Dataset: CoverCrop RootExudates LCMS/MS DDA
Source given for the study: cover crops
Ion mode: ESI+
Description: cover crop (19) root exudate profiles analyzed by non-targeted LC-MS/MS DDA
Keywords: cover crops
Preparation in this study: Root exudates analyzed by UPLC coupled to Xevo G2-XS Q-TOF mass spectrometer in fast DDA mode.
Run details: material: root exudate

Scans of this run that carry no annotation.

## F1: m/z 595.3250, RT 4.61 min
peak_mz	385.2079	595.3327	288.1587	386.2103	211.1406	226.0851	147.0761	548.7062	407.0379
INTENSITY	100	11	9	7	3	3	3	2	2

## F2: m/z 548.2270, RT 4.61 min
peak_mz	403.1401	137.0599	223.1040	489.1809	418.1192	343.1100	249.0735	485.6566	373.1630	489.1691	105.0356	386.1068	261.1561	207.0750
INTENSITY	100	84	52	30	18	15	14	14	13	13	13	12	11	10

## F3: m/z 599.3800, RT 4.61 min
peak_mz	341.2467	581.3924	228.1593	454.3296	355.2257	358.2731	229.1011	323.2560	242.1455	469.3094	341.2313	341.2609	212.2226	128.0709
INTENSITY	100	99	82	81	54	53	44	37	36	36	34	29	27	25

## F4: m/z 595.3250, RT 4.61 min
peak_mz	385.2084	386.2122	595.3182	288.1570	211.1455	331.1105	288.1722	289.0958
INTENSITY	100	14	14	5	3	2	2	2

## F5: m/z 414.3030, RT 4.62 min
peak_mz	397.3099	301.2535	396.3285	114.0931	213.1965	301.2402	378.3102	114.0987	196.1681	301.2632	266.2076	266.2258	166.1221	100.1137
INTENSITY	100	94	80	73	60	56	51	36	34	30	30	29	25	20

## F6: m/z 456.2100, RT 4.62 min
peak_mz	184.0742	104.1121	104.1056	114.0955	161.0940	185.0734	133.0979	332.1266	224.1913	416.7542	143.1113	161.1090	438.2276	228.0676
INTENSITY	100	30	22	8	8	7	7	6	6	6	5	5	5	5

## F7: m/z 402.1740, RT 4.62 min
peak_mz	350.6862	351.1870	292.1511	351.7007	324.1630	301.1560	315.1600	325.1558	340.9909	288.1699	240.0960	391.1993	271.0617	203.1177
INTENSITY	100	47	18	16	12	12	12	10	10	8	8	7	7	7

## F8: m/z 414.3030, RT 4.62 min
peak_mz	397.3096	114.0915	396.3354	100.1135	301.2450	301.2579	283.2384	378.3120	265.2359	265.2224	196.1676	166.1233	266.2050	213.1999
INTENSITY	100	85	53	44	38	35	33	30	30	30	28	23	21	21

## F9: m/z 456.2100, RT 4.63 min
peak_mz	184.0728	104.1072	184.0837	411.1864	185.0766	333.0298	251.1286	259.1420	363.2775	89.0586	281.1433	89.0663	255.1702	371.1186
INTENSITY	100	70	36	31	25	23	23	19	18	17	17	17	16	15

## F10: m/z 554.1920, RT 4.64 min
peak_mz	449.1700	176.0711	287.1174	450.1693	450.1919	178.0876	344.1276	177.0818	161.0495	177.0701	344.1122	353.1870	360.1486	272.0962
INTENSITY	100	81	19	15	9	7	6	5	3	3	3	3	3	2

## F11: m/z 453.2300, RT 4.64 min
peak_mz	325.2003	436.2115	290.1478	306.2024	160.0780	169.0549	409.2522	240.0712	393.2194	307.1882	307.2185	310.1972	243.0525	326.0215
INTENSITY	100	84	80	57	55	50	50	49	48	48	46	44	44	43

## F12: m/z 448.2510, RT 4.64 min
peak_mz	287.1147	287.1315	97.0663	273.1885	287.0616	267.2151	237.0308	227.1410	385.1149	230.0384	430.2584	408.9531	340.2682	210.1406
INTENSITY	100	59	37	35	33	28	27	27	24	22	22	20	19	19
